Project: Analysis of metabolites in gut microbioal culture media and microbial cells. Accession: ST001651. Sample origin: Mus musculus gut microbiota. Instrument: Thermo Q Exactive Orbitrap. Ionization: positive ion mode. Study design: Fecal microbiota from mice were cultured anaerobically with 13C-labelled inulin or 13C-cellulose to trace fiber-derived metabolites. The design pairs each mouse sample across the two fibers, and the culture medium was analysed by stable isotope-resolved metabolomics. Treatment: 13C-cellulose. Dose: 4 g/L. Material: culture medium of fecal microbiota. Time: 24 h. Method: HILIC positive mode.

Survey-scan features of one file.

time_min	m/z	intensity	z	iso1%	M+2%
10.28	279.1004	2.0e6	1	14	-
10.28	116.0708	1.5e6	-	-	-
10.28	245.0764	1.4e6	1	10	-
10.28	142.1226	1.1e6	1	12	23
10.28	163.1624	9.5e5	-	-	-
10.28	214.1068	8.1e5	-	-	-
10.28	241.0815	4.6e5	-	-	-
10.36	244.1289	2.1e6	1	9	8
10.38	116.0708	1.8e6	1	6	-
10.38	215.0659	1.1e6	1	11	-
10.38	262.1029	8.3e5	-	-	-
10.38	117.0548	8.0e5	-	-	-
10.40	106.0866	1.8e6	-	-	-
10.40	151.0752	8.4e5	1	12	-
10.40	395.1110	6.5e5	1	18	-
10.45	176.0011	2.9e6	1	5	-
10.45	137.1073	2.7e6	1	8	-
10.45	160.0062	1.9e6	1	4	4
10.45	205.1181	1.6e6	1	9	8
10.45	169.9905	1.5e6	-	-	-
10.45	172.0061	1.5e6	-	-	-
10.45	261.1552	9.7e5	1	10	-
10.45	300.1945	9.6e5	-	-	-
10.45	162.0218	8.9e5	-	-	-
10.45	239.1023	7.1e5	-	-	-
10.45	272.9992	6.4e5	-	-	-
10.45	232.1289	5.2e5	-	-	-
10.45	550.1801	5.2e5	1	21	-
10.45	189.0088	4.9e5	-	-	-
10.48	190.0166	3.3e6	1	7	4
10.48	118.1228	8.7e5	-	-	-
10.48	284.9992	7.7e5	-	-	-
10.50	180.0864	3.0e6	1	6	-
10.52	449.1692	5.5e5	1	18	-
10.52	260.1348	5.4e5	-	-	-
10.52	233.1492	4.3e5	-	-	-
10.55	100.0761	3.4e6	-	-	-
10.55	390.1975	9.7e5	1	14	-
10.55	149.1073	9.1e5	-	-	-
10.55	145.0191	7.7e5	-	-	-
10.57	146.1651	2.2e6	1	10	25
10.59	240.1703	6.2e5	1	12	-
10.62	435.1536	2.7e6	1	19	4
10.67	372.1870	1.9e6	1	12	-
10.67	345.1332	7.7e5	1	10	-
10.67	173.9855	5.5e5	-	-	-
10.69	286.1504	2.9e6	1	10	4
10.69	272.1349	1.6e6	1	11	-
10.69	285.0923	5.9e5	-	-	-
10.69	415.1927	4.8e5	-	-	-
10.71	281.0255	3.3e6	1	6	9
10.71	242.0767	2.1e6	1	10	-
10.71	170.0575	7.2e5	-	-	-
10.71	233.0588	6.3e5	-	-	-
10.74	282.0637	2.8e6	1	10	36
10.74	349.1057	1.9e6	1	14	-
10.74	315.1657	1.5e6	1	12	-
10.74	392.1114	9.4e5	1	15	-
10.74	309.0745	8.7e5	-	-	-
10.74	143.1178	7.5e5	-	-	-
10.74	213.0503	7.0e5	-	-	-
10.74	126.0914	6.6e5	-	-	-
10.74	445.2218	6.4e5	1	25	22
10.74	220.0383	5.1e5	-	-	-
10.74	413.2134	4.6e5	1	23	-
10.74	189.0327	4.5e5	-	-	-
10.74	315.9972	4.4e5	-	-	-
10.76	176.0011	1.2e6	-	-	-
10.76	207.1106	1.0e6	2	20	-
10.76	247.0379	9.1e5	1	9	-
10.76	223.1148	7.0e5	2	23	-
10.81	208.0273	1.7e6	1	7	-
10.81	310.1127	7.4e5	-	-	-
10.81	300.1564	6.2e5	-	-	-
10.81	401.1771	4.3e5	-	-	-
10.83	301.1501	1.3e6	1	12	-
10.83	241.1292	1.3e6	1	12	-
10.83	219.0778	8.7e5	-	-	-
10.83	255.0987	6.9e5	-	-	-
10.83	205.1007	5.6e5	2	15	-
10.83	184.0274	5.2e5	-	-	-
10.83	237.0883	4.5e5	-	-	-
10.86	371.1442	2.4e6	1	14	-
10.86	431.0061	1.7e6	1	14	17
10.86	272.1253	7.9e5	-	-	-
10.88	100.0761	3.2e6	-	-	-
10.88	422.1220	1.7e6	1	17	-
10.88	278.1243	1.3e6	1	13	-
10.88	427.9445	4.9e5	-	-	-
10.93	258.1445	2.8e6	1	11	-
10.93	374.1187	2.2e6	1	14	-
10.93	328.0513	6.2e5	-	-	-
10.93	241.1543	5.2e5	1	17	-
10.93	358.0617	4.8e5	-	-	-
10.95	201.9837	3.1e6	1	3	9
10.95	345.1762	2.3e6	1	15	-
10.95	284.0252	1.7e6	1	7	-
11.00	89.0425	5.0e6	-	-	-
11.03	487.2136	1.7e6	1	20	4
11.03	248.6162	1.1e6	2	25	-
11.03	249.1441	6.4e5	-	-	-
11.03	655.2746	4.7e5	1	43	17
11.05	361.9847	2.4e6	1	11	17
11.07	244.1288	2.7e6	1	10	-
11.07	202.1310	9.0e5	2	22	-
11.07	218.1245	8.4e5	-	-	-
11.07	279.6856	7.4e5	-	-	-
11.10	331.1605	9.3e5	1	13	-
11.12	201.0503	4.6e5	-	-	-
11.14	329.1561	2.6e6	1	10	-
11.14	228.0611	1.1e6	1	10	-
11.14	262.1392	6.5e5	-	-	-
11.14	309.0744	5.7e5	-	-	-
11.14	335.0900	4.5e5	-	-	-
11.17	349.1709	5.2e5	1	14	-
11.17	260.1422	4.8e5	1	21	-
11.17	455.9756	4.7e5	1	21	28
11.19	427.9444	1.1e6	1	13	28
11.22	270.1189	5.5e5	2	23	-
11.24	286.1504	2.0e6	1	11	3
11.24	448.9624	1.8e6	1	14	27
11.24	88.1126	1.5e6	1	6	-
11.24	263.0691	1.3e6	-	-	-
11.24	290.1453	4.9e5	-	-	-
11.26	373.1822	2.4e6	1	15	-
11.26	105.0372	1.4e6	-	-	-
11.26	388.0722	6.0e5	-	-	-
11.29	146.1368	1.8e6	-	-	-
11.31	359.1665	1.5e6	1	12	-
11.34	104.1073	1.1e6	1	6	-
11.34	228.1703	6.7e5	-	-	-
11.34	319.1605	6.5e5	1	19	-
11.36	399.0341	2.6e6	1	12	13
11.36	301.1501	1.3e6	1	13	-
11.36	246.1193	4.6e5	-	-	-
11.38	122.0635	3.9e6	1	4	5
11.38	105.0372	1.9e6	1	6	6
11.38	138.0912	1.7e6	-	-	-
11.41	272.1348	1.8e6	1	11	-
11.41	114.0916	1.7e6	1	10	21
11.41	148.1434	1.5e6	-	-	-
11.41	219.1336	8.4e5	1	10	-
11.43	131.1179	1.7e6	-	-	-
11.48	89.1078	4.3e6	-	-	-
11.50	337.1711	5.1e5	1	14	-
11.55	277.1501	1.9e6	1	8	-
11.55	205.1006	8.5e5	2	16	-
11.55	133.1246	8.4e5	-	-	-
11.55	378.9459	4.7e5	-	-	-
11.58	100.0761	3.7e6	-	-	-
11.58	424.0035	2.9e6	-	-	-
11.58	361.9847	1.7e6	1	9	19
11.58	400.0290	9.7e5	-	-	-
11.58	309.1650	7.8e5	1	12	-
11.58	425.9988	5.6e5	1	18	-
11.62	331.1605	1.3e6	1	14	-
11.65	147.1126	2.0e6	-	-	-
11.69	147.1401	5.0e6	-	-	-
11.72	86.0969	1.4e6	1	8	-
11.74	329.1560	2.3e6	1	10	-
11.74	138.0912	1.9e6	-	-	-
11.74	272.9372	1.2e6	-	-	-
11.74	123.0917	9.7e5	-	-	-
11.74	272.1963	9.5e5	1	15	-
11.74	135.0916	8.7e5	-	-	-
11.74	158.1650	4.6e5	-	-	-
11.74	400.9277	4.5e5	-	-	-
11.77	308.6553	1.2e6	2	26	-
11.81	505.0901	5.0e5	1	20	16
11.81	93.1212	4.9e5	-	-	-
11.84	161.1282	3.3e6	1	8	-
11.84	270.1918	9.8e5	-	-	-
11.84	300.1945	6.6e5	-	-	-
11.84	487.2135	6.0e5	1	23	-
11.86	121.0648	6.4e5	-	-	-
11.89	104.1072	1.2e6	-	-	-
11.91	153.1021	1.9e6	1	9	-
11.91	343.1127	1.2e6	1	16	-
11.91	383.0026	6.2e5	1	14	-
11.93	111.0919	4.6e5	-	-	-
11.98	100.0760	3.7e6	-	-	-
11.98	101.0600	9.6e5	-	-	-
11.98	235.1185	7.6e5	-	-	-
12.01	209.1283	2.0e6	1	13	-
12.01	359.1664	1.8e6	1	15	-
12.01	146.1650	9.3e5	1	13	-
12.03	138.0912	2.5e6	-	-	-
12.03	437.2417	8.1e5	-	-	-
12.03	227.1520	7.0e5	-	-	-
12.05	242.1606	1.1e6	1	10	-
12.05	423.2261	1.1e6	1	18	-
12.08	104.1073	3.9e6	1	7	-
12.08	213.1357	8.6e5	-	-	-
12.08	90.0918	8.3e5	-	-	-
12.08	227.1388	6.9e5	1	11	-
12.08	368.9556	5.0e5	-	-	-
12.08	167.1178	4.3e5	-	-	-
12.10	138.0912	3.0e6	-	-	-
12.10	378.0956	5.7e5	-	-	-
12.10	176.0010	5.1e5	-	-	-
